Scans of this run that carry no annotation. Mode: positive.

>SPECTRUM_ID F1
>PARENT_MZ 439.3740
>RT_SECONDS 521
           ProductMz  RelativeIntensity %
=========================================
              95.084                    4
             107.085                   10
             119.085                    9
             121.098                   10
             123.116                    6
             133.099                   16
             135.117                   13
             137.132                    5
             147.117                    8
             149.130                   13
             153.091                    7
             161.132                    9
             163.148                   10
             167.106                    4
             175.148                    8
             177.162                    8
             186.065                    4
             187.147                    9
             189.164                   57
             190.166                    8
             191.179                   48
             192.184                    8
             201.163                   13
             203.179                  100
             204.181                   18
             205.195                   24
             215.180                    5
             217.195                    7
             221.195                    6
             231.211                    5
             247.170                    6
             249.186                    9
             261.182                    5
             277.215                   13
             393.348                    5
             437.190                    6

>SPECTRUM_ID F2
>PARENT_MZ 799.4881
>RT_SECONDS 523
           ProductMz  RelativeIntensity %
=========================================
              85.029                    4
              95.086                    4
             119.085                    4
             121.094                    4
             145.049                    4
             145.101                    6
             241.143                    6
             243.080                    4
             281.136                    4
             302.210                    4
             307.231                    6
             308.225                    4
             311.191                   29
             329.204                   11
             331.154                    4
             331.188                   21
             331.216                   11
             333.201                    5
             335.255                    4
             340.275                    4
             369.205                    4
             412.273                    5
             425.183                   10
             441.297                    4
             491.261                  100
             492.269                   15
             493.281                    6
             519.293                   21
             520.305                    4
             523.253                   21
             524.254                   10
             549.267                   34
             550.278                    6
             551.289                    6
             637.398                    7
             797.430                    6

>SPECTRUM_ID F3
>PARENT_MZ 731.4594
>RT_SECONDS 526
           ProductMz  RelativeIntensity %
=========================================
             121.102                   25
             184.071                   41
             235.130                   43
             299.153                   23
             335.200                   27
             335.255                   41
             361.113                   24
             453.208                  100
             519.287                   88
             520.294                   54

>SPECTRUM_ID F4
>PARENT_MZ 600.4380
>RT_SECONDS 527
           ProductMz  RelativeIntensity %
=========================================
             107.085                   20
             119.085                   25
             121.100                   21
             133.101                   33
             143.085                   23
             145.100                   41
             157.101                   59
             159.117                   25
             161.096                   21
             163.111                   19
             165.091                   67
             167.106                   25
             171.116                   33
             173.131                   26
             183.116                   31
             185.132                   36
             189.127                   20
             195.118                   28
             197.131                   32
             199.149                   28
             203.144                   61
             207.138                   22
             209.131                   30
             211.150                   29
             221.153                  100
             222.159                   20
             233.153                   41
             237.151                   30
             255.175                   26
             286.192                   26
             287.197                   22
             303.195                   47
             352.240                   57
             353.245                   22
             365.248                   24
             520.354                   25

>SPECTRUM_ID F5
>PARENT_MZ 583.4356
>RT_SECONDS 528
           ProductMz  RelativeIntensity %
=========================================
             105.068                   36
             107.085                   29
             119.084                   51
             121.099                   48
             131.086                   28
             133.101                   38
             143.084                   48
             145.101                   56
             147.081                   26
             147.116                   26
             151.075                   25
             157.100                   76
             158.109                   30
             159.117                   30
             165.091                   72
             169.101                   39
             171.115                   41
             173.133                   41
             181.101                   24
             183.116                   75
             184.124                   29
             185.131                   32
             195.116                   44
             196.121                   32
             197.131                   49
             199.148                   43
             209.133                   68
             210.139                   27
             211.147                   40
             221.152                  100
             223.148                   50
             235.146                   33
             247.150                   37
             249.161                   26
             275.177                   38
             283.207                   29

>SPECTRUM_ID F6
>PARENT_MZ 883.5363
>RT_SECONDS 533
           ProductMz  RelativeIntensity %
=========================================
             245.073                   10
             313.268                   15
             405.129                   13
             406.762                   10
             437.205                   13
             497.313                   15
             627.259                  100
             628.272                   28
             659.360                   45
             660.382                   14
             721.451                   32
             722.455                   23

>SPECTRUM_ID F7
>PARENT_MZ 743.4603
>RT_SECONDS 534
           ProductMz  RelativeIntensity %
=========================================
              95.086                    4
             133.098                    4
             135.116                    5
             145.102                    4
             171.117                    8
             243.080                    5
             247.132                   15
             261.222                    5
             281.173                    7
             335.255                    7
             336.260                    6
             465.211                   45
             466.213                   12
             497.312                    4
             498.313                    4
             519.058                    3
             519.294                  100
             520.294                   23
             521.288                    3
             581.376                    9
             613.302                    3

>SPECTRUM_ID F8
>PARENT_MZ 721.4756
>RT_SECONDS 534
           ProductMz  RelativeIntensity %
=========================================
              93.071                    7
              95.083                    6
             107.084                    6
             129.070                    3
             133.102                    6
             135.118                    8
             145.102                    5
             147.119                   13
             149.133                    6
             161.129                    9
             171.118                    9
             172.121                    3
             173.134                    4
             189.130                    7
             207.138                   33
             208.141                    5
             261.220                    8
             281.175                   56
             282.178                   10
             335.257                  100
             336.260                   18
             541.388                   56
             542.388                   21
             543.399                    5

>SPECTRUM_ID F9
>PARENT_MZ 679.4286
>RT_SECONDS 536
           ProductMz  RelativeIntensity %
=========================================
             105.071                    7
             109.102                    7
             121.102                    5
             127.042                    7
             133.101                    9
             135.119                   11
             147.115                   17
             157.103                   10
             159.122                   12
             163.110                    8
             173.100                    8
             175.114                   15
             182.124                    6
             184.075                   26
             193.123                   87
             209.081                    6
             209.120                    5
             211.133                  100
             212.136                   19
             213.132                    9
             215.179                   14
             231.172                    7
             233.180                    8
             267.161                   20
             285.169                   19
             307.227                   85
             308.228                   13
             355.179                    6
             429.213                   13
             430.207                    6
             517.355                   51
             518.358                   12
             623.406                    6
             661.379                    9
             662.398                    6
             677.481                   10

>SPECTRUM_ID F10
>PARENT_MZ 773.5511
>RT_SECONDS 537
           ProductMz  RelativeIntensity %
=========================================
              95.084                    9
             105.070                   10
             119.084                   16
             121.098                   19
             131.084                   12
             133.099                   25
             145.102                   11
             147.117                   15
             149.132                   14
             157.101                   16
             159.117                   14
             163.151                   16
             171.116                   23
             173.131                   29
             193.121                   13
             211.132                   15
             215.179                   16
             241.195                   15
             255.162                   10
             259.206                   70
             260.209                    9
             261.217                   10
             275.202                   11
             291.198                   23
             297.216                    9
             307.231                   37
             315.233                   13
             333.243                   62
             335.258                  100
             336.263                   20
             365.236                   12
             475.345                    9
             517.354                   11
             597.414                   26
             611.467                   62
             612.478                   24

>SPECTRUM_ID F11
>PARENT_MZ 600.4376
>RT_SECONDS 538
           ProductMz  RelativeIntensity %
=========================================
             105.069                   33
             107.085                   41
             119.085                   52
             121.100                   57
             131.085                   28
             133.100                   50
             143.085                   48
             145.101                   78
             147.116                   33
             157.100                   92
             159.116                   65
             161.095                   35
             165.091                   47
             167.106                   54
             169.101                   33
             171.115                   59
             173.132                   46
             175.112                   36
             183.117                   59
             185.132                   63
             195.117                   48
             197.132                   66
             199.147                   40
             203.142                   49
             209.133                   52
             211.148                   45
             213.127                   26
             221.154                  100
             223.148                   45
             233.153                   80
             235.148                   27
             237.159                   31
             255.175                   47
             299.200                   26
             303.197                   40
             352.239                   53

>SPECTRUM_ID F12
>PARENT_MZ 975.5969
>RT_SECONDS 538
           ProductMz  RelativeIntensity %
=========================================
             169.086                   62
             377.168                   57
             604.025                   61
             681.345                  100
             683.362                   76
             697.356                   76

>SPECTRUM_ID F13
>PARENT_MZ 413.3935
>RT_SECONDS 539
           ProductMz  RelativeIntensity %
=========================================
             149.096                  100
             150.098                   11
             174.105                    7
             175.111                    9
             189.126                   57
             190.129                    9
             203.143                    6

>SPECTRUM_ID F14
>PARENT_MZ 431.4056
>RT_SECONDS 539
           ProductMz  RelativeIntensity %
=========================================
             121.103                    4
             139.113                    3
             149.096                  100
             150.100                   11
             163.107                    3
             175.109                    6
             189.127                   48
             190.127                   11
             203.140                   14
             205.100                    3
             413.368                    4

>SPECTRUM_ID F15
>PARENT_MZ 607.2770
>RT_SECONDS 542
           ProductMz  RelativeIntensity %
=========================================
              97.055                    8
             179.145                   13
             446.237                    8
             475.211                   28
             476.206                   11
             479.219                    8
             485.231                   14
             489.228                    9
             501.234                   17
             502.242                   36
             503.246                   22
             519.251                   11
             525.245                    8
             531.229                    9
             534.221                   16
             535.221                    9
             547.236                   86
             548.245                  100
             549.247                   28
             550.179                    9
             604.416                   16
             605.419                   12

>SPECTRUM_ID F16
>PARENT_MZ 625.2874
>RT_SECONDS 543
           ProductMz  RelativeIntensity %
=========================================
             413.978                    3
             455.987                    3
             475.997                    4
             477.991                    5
             540.007                   15
             541.009                    4
             558.016                    6
             622.029                  100
             623.032                   30

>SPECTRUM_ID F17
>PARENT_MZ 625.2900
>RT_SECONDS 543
           ProductMz  RelativeIntensity %
=========================================
             393.972                    4
             455.988                    3
             475.994                    4
             477.990                    6
             540.007                   16
             541.010                    4
             558.015                    5
             622.029                  100
             623.031                   31

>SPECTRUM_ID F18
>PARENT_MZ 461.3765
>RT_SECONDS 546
           ProductMz  RelativeIntensity %
=========================================
             109.100                    4
             119.082                    5
             123.118                    3
             130.049                    5
             137.096                    4
             139.073                    3
             149.098                   11
             163.113                    6
             163.146                    4
             164.085                   11
             165.091                  100
             166.092                   10
             173.134                    4
             177.090                    4
             191.108                    9
             199.113                    3
             203.106                    6
             205.123                   17
             225.049                    3
             247.166                    3
             299.059                    4
             444.360                   12
             445.366                    4

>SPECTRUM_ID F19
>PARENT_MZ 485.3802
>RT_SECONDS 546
           ProductMz  RelativeIntensity %
=========================================
             140.055                    9
             188.078                   10
             321.241                   12
             321.277                  100
             322.279                   26
             331.221                    9
             483.331                   16
             483.378                   15

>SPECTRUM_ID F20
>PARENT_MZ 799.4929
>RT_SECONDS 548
           ProductMz  RelativeIntensity %
=========================================
              86.095                    6
             101.017                    5
             109.066                    5
             184.071                    6
             225.046                    5
             307.230                    8
             331.189                   30
             332.198                    7
             377.290                    5
             436.063                    6
             491.259                  100
             492.267                   32
             493.277                    8
             517.275                    6
             519.292                   13
             520.307                    6
             521.221                   11
             549.266                   33
             550.240                    6
             550.269                    6
             619.407                    6
             671.403                    5
             781.448                    8
             782.466                    5
             797.489                    7

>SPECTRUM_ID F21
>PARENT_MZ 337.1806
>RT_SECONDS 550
           ProductMz  RelativeIntensity %
=========================================
             128.984                   13
             130.998                   26
             140.985                   33
             142.981                   16
             143.000                   31
             146.993                   16
             149.011                   16
             151.007                   16
             153.018                   16
             155.000                   15
             157.016                   38
             159.013                   17
             161.011                   18
             163.007                   25
             165.017                   12
             166.999                   30
             169.012                   20
             170.996                   25
             171.031                   15
             174.989                   55
             176.987                   15
             177.016                   16
             182.991                   14
             183.031                   13
             184.990                   17
             185.015                   40
             186.991                   13
             187.007                   14
             189.006                  100
             191.001                   33
             199.000                   12
             199.023                   18
             201.006                   26
             203.018                   32
             213.043                   12
             215.020                   16

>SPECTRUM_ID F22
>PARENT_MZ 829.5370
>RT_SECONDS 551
           ProductMz  RelativeIntensity %
=========================================
              97.027                   16
             184.073                   28
             255.158                   11
             313.267                   12
             333.205                   57
             362.071                   11
             397.284                   10
             499.355                   14
             519.296                  100
             520.301                   38
             551.278                   50
             552.290                   17
             566.545                   14
             567.246                   12
             567.547                   15
             663.381                   40
             826.463                   11
             827.492                   33
             827.548                   34

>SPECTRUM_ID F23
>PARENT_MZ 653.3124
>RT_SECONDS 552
           ProductMz  RelativeIntensity %
=========================================
             105.071                    9
             179.102                    6
             194.119                    6
             201.052                    6
             214.147                    6
             235.130                    6
             295.112                    5
             476.223                    7
             487.206                    8
             489.226                    9
             516.216                    5
             535.272                    5
             561.201                   17
             561.251                  100
             562.253                   36
             563.250                   10
             589.253                   11
             590.249                    6
             621.268                   27
             622.201                    7
             622.267                   11
             623.266                    6

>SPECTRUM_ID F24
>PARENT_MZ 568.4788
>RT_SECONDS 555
           ProductMz  RelativeIntensity %
=========================================
             102.089                    9
             123.116                   22
             145.100                    4
             146.100                    4
             166.090                    3
             192.007                    3
             199.143                    4
             206.107                    4
             237.111                    4
             241.141                    5
             283.270                    3
             284.304                    3
             311.293                   41
             312.308                    6
             368.300                    5
             368.351                  100
             369.357                   26
             469.373                    6

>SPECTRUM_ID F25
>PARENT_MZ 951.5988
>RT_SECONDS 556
           ProductMz  RelativeIntensity %
=========================================
             109.065                    4
             119.088                    4
             135.119                    3
             147.114                    3
             149.134                    5
             191.142                    4
             203.145                    4
             219.176                   79
             220.176                    9
             257.194                    5
             275.201                   26
             276.203                    5
             293.214                    3
             313.270                    4
             335.259                  100
             336.259                   22
             349.240                   24
             350.239                    4
             609.449                   50
             610.453                   30
             611.453                    4

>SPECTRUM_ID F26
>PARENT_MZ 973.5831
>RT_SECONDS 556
           ProductMz  RelativeIntensity %
=========================================
             347.097                   27
             622.032                   18
             681.307                   22
             681.343                   32
             682.346                   21
             695.327                   21
             714.346                   16
             969.571                   60
             970.582                  100
             971.585                   52

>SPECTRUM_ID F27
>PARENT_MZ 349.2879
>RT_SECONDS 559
           ProductMz  RelativeIntensity %
=========================================
              95.086                    4
             109.063                    5
             109.098                    5
             123.078                   19
             178.923                    3
             179.103                    7
             179.142                  100
             180.146                   10
             193.164                    5
             195.903                    3
             293.212                   18
             294.221                    4

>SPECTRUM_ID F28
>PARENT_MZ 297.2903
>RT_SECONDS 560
           ProductMz  RelativeIntensity %
=========================================
              77.037                    4
              79.053                   13
              81.064                    5
              83.049                    7
              83.083                    6
              91.054                   13
              93.069                   55
              95.085                   40
              97.064                   59
              97.101                   22
             105.068                    6
             107.084                   80
             108.088                   11
             109.100                   30
             111.079                   27
             111.120                   12
             121.100                   80
             123.118                    8
             124.121                    5
             125.096                   14
             135.117                  100
             136.119                   11
             139.109                    7
             149.132                   41
             153.127                    7
             163.146                   12
             165.164                    5
             177.164                   18
             181.163                    7
             191.177                    5
             205.196                    8
             220.885                    5
             228.888                    5
             247.243                   14
             248.249                    6
             265.255                   23

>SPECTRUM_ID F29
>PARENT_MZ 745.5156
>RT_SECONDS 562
           ProductMz  RelativeIntensity %
=========================================
              93.069                    7
             105.069                   10
             119.086                   11
             121.101                   16
             123.114                    7
             133.101                   11
             135.117                   17
             145.098                   14
             147.116                   24
             149.132                   10
             157.098                    7
             159.117                   12
             161.132                   18
             171.118                   13
             173.132                   11
             175.149                   14
             185.133                    9
             187.150                   10
             213.165                   12
             215.180                   11
             229.161                    7
             231.176                   13
             231.214                   11
             241.195                   30
             259.207                   76
             260.211                   13
             305.208                    9
             307.226                  100
             308.230                   26
             333.244                   50
             334.248                   12
             335.259                   24
             491.380                    7
             565.429                   10
             583.434                   88
             584.440                   36

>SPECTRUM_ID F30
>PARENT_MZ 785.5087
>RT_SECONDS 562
           ProductMz  RelativeIntensity %
=========================================
             107.090                    3
             133.029                    4
             133.104                    6
             149.098                    3
             184.071                    4
             185.041                    3
             215.177                    4
             243.083                    6
             257.182                    4
             275.197                   10
             307.227                   13
             317.210                    6
             333.178                    4
             335.258                   15
             337.276                    4
             349.243                    6
             403.280                   11
             404.282                    4
             469.273                    7
             469.336                    4
             491.259                  100
             492.263                   29
             493.268                    6
             507.250                   12
             507.295                    4
             508.252                    3
             519.294                    7
             520.294                    4
             535.287                   42
             536.290                   20
             563.291                    4
             609.448                    8
             623.428                    4
             767.482                    3

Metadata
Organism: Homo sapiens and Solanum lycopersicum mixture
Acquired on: maXis
Extract: 70/30 methanol/water, SPE Oasis HLB
Serum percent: 0
Material: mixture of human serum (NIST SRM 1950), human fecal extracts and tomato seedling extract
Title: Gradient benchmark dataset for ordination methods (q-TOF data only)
